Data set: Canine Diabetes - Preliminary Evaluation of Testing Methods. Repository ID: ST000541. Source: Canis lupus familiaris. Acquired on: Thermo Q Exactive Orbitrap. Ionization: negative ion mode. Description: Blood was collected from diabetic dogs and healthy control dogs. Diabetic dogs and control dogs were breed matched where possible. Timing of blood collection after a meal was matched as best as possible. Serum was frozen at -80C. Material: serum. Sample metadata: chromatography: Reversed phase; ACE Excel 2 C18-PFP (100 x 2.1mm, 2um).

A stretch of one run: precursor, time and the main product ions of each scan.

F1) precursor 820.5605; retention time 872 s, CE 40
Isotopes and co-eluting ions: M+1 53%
279.2338 100
283.2632 40
78.9589 27
92.0849 23
606.2922 22
517.2433 18
126.9050 18
630.8893 18

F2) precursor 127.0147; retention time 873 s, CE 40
92.0840 100
63.0658 9
87.1692 9
71.6377 8
88.4254 8
51.4619 8
104.8231 8

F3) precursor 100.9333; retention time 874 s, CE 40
100.9334 100
83.9306 1

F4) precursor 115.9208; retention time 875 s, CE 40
99.9257 100
97.9312 8

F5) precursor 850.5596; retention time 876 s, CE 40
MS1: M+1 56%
92.0840 100
753.0336 83
488.8663 81
487.8647 78
84.0368 71
240.9796 65

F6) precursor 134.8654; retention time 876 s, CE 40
134.8657 100
99.9257 17

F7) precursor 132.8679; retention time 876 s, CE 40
132.8680 100
65.0139 1
91.0299 1
115.9206 1
106.0409 1

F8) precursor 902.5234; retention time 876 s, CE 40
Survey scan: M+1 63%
116.9286 100
99.9257 7
895.2563 2
428.0207 2
99.9649 2
92.0819 2
432.9998 2

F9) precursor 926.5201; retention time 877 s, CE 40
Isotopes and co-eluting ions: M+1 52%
116.9286 100
92.0840 15
623.7505 4
621.9385 4
292.3567 3
99.9260 3
80.8852 3
81.8841 3
97.9513 3

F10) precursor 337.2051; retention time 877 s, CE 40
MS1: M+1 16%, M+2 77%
96.9600 100
337.2054 71
116.8501 7
78.0286 7
79.9571 7
245.2066 6
203.8185 6
72.9131 6

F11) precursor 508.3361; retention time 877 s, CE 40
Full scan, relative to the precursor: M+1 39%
283.2649 100
78.9587 33
508.3406 17
92.0815 14
224.0694 10
92.0880 6
152.9960 3
451.5051 3

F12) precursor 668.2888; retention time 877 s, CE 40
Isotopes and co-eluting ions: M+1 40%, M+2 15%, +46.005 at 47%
100.9335 100
115.9208 100
92.0813 34
144.9239 19
92.0878 15
78.9588 9
470.3045 5
355.9301 5
302.7054 5
270.9880 5
192.0280 5
293.3263 4
105.0769 4
98.9129 4

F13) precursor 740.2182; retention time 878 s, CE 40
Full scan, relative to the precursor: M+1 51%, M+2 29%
116.9286 100
138.1557 4
437.9628 4
374.0621 4
619.7828 4
130.0494 3
176.1462 3
151.8292 3

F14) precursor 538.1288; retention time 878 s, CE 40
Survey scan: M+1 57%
99.9257 100
67.0694 22
345.7534 22
316.0834 21

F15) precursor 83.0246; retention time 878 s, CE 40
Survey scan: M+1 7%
83.0246 100
68.0008 1
66.9584 1

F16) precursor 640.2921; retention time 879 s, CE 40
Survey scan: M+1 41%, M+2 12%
116.9285 100
99.9257 6

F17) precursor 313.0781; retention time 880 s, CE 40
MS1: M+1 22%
91.0217 100
93.0014 43
74.9901 29
92.0849 9
160.9157 8
103.0423 8
76.0420 7
50.0211 7
63.9892 7

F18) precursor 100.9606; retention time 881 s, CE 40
100.9607 100
83.9305 8

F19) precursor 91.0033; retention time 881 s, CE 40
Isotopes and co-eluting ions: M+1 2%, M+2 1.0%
65.0140 100
88.9373 62
78.0798 58

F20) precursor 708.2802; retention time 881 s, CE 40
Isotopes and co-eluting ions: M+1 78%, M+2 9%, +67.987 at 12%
116.9286 100
92.0865 5
184.9163 3

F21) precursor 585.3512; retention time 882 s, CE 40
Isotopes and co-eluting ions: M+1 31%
61.9878 100
470.2743 7
55.0284 6
97.8635 6
54.9177 5

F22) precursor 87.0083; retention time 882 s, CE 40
87.0084 100
62.3943 18
55.2867 17
63.9281 17
77.4050 17

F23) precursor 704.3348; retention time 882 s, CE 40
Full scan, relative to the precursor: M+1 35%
92.0842 100
112.9857 92
546.4278 10
336.7789 9
350.2811 9

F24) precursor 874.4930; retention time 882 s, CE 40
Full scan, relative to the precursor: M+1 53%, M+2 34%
116.9286 100
99.9254 4

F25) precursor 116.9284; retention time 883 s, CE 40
116.9286 100
99.9258 35
100.9261 1

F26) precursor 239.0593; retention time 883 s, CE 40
223.0289 100
74.9902 15
91.0219 13
93.0013 12
149.0099 10
92.0832 4
206.9964 4
116.9292 3
96.9603 3
142.0086 2
92.0884 2

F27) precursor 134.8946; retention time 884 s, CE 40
134.8946 100
99.9257 8

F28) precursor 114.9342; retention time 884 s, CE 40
114.9342 100
97.9311 35

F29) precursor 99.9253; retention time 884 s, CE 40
99.9258 100
97.9310 7
83.9302 1

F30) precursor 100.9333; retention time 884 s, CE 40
100.9334 100
83.9304 1

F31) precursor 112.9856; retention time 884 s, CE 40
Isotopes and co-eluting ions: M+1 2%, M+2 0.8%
68.9952 100
112.9857 3

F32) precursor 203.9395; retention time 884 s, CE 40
106.0411 100
92.0827 14
80.0056 9
111.0072 8

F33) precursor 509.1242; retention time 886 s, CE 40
99.9255 100
509.1232 71
283.2635 28
115.9205 23
177.9032 20
179.9196 17
441.0673 15
204.2039 15
66.9252 14

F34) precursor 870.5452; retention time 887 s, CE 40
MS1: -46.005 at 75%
92.0854 100
112.9860 45
522.6817 11
232.8616 10
362.9401 10
224.0582 9
242.0655 9
148.0541 8

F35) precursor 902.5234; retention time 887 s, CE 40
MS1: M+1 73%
116.9285 100
99.9257 6

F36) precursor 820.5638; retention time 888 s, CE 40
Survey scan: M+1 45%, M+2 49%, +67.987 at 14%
92.0824 100
279.2353 63
283.2651 17
770.5682 15
116.9285 13
594.9626 12
442.5377 9
117.9297 9
218.9955 8

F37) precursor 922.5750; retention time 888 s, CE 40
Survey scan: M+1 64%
112.9852 100
116.9290 48
92.0828 32
271.9370 27
275.7455 23
366.8222 23
272.1456 23
278.0852 22
349.0025 21
84.9908 21

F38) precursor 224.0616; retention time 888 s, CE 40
96.9600 100
123.9023 44
125.8996 34
116.9285 31
99.9259 30
187.9155 23
103.9609 19
73.0656 19

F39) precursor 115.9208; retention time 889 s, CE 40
99.9257 100
97.9311 8

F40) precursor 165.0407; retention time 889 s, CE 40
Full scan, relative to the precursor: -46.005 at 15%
149.0096 100
165.0407 13
121.0301 10
74.9903 10
93.0014 9
91.0218 4
116.9285 3
78.9585 3
120.9226 3
96.9690 3
136.8925 2
131.8755 2

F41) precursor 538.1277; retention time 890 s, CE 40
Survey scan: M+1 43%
92.0838 100
99.9259 60
118.9246 18
269.0005 14
474.1342 12
64.0204 9

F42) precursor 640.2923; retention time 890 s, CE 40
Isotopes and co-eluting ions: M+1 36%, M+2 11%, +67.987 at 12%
116.9286 100
99.9257 7

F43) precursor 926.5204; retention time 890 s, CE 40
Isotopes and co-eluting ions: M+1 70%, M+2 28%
116.9286 100
99.9255 8
92.0857 2

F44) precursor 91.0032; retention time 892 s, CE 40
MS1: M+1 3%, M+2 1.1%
65.0141 100
54.7543 53
50.1115 47
70.8365 44

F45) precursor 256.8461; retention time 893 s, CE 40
116.9286 100
99.9258 10

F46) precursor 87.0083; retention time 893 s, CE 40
87.0085 100
70.9957 13

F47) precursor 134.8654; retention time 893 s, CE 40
134.8657 100
99.9257 35

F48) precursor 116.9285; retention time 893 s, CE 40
116.9286 100
99.9258 34
92.0853 2
100.9257 1

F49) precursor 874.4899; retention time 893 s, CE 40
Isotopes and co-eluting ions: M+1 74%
116.9287 100
99.9255 3
92.0839 3

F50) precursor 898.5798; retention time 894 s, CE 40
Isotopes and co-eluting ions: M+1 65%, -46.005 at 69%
116.9285 100
112.9856 22
92.0860 7
99.9251 4
859.7322 4
69.0130 4
541.3276 3
591.1609 3
594.9157 3
147.1075 3
199.2466 3

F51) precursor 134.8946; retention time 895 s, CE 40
134.8946 100
99.9257 8

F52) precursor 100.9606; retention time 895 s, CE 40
100.9608 100
83.9306 7

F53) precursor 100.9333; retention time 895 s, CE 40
100.9334 100
83.9304 1

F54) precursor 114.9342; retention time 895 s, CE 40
114.9342 100
97.9311 34

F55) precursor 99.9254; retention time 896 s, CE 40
99.9258 100
97.9311 7
92.0852 2
83.9304 1

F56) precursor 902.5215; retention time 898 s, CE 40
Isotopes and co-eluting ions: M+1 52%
116.9285 100
92.0841 6
99.9258 6

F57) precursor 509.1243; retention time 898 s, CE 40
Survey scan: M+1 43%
92.0853 100
99.9259 72
509.1232 40
177.9393 37
177.9032 13
175.9243 11
101.8933 10
102.9298 9
224.8109 8
115.8927 8

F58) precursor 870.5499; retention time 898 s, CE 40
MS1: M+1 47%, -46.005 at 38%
112.9860 100
92.0839 34
416.2640 23
198.1669 21
429.8873 20

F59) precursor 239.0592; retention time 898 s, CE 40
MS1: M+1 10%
223.0292 100
93.0010 15
74.9902 12
91.0218 10
194.9065 7
92.0861 6
116.9286 6
96.9596 5
115.9207 4
177.8954 3
116.1311 3
203.1740 3
191.9833 3

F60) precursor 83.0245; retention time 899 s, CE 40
83.0246 100
68.0010 2
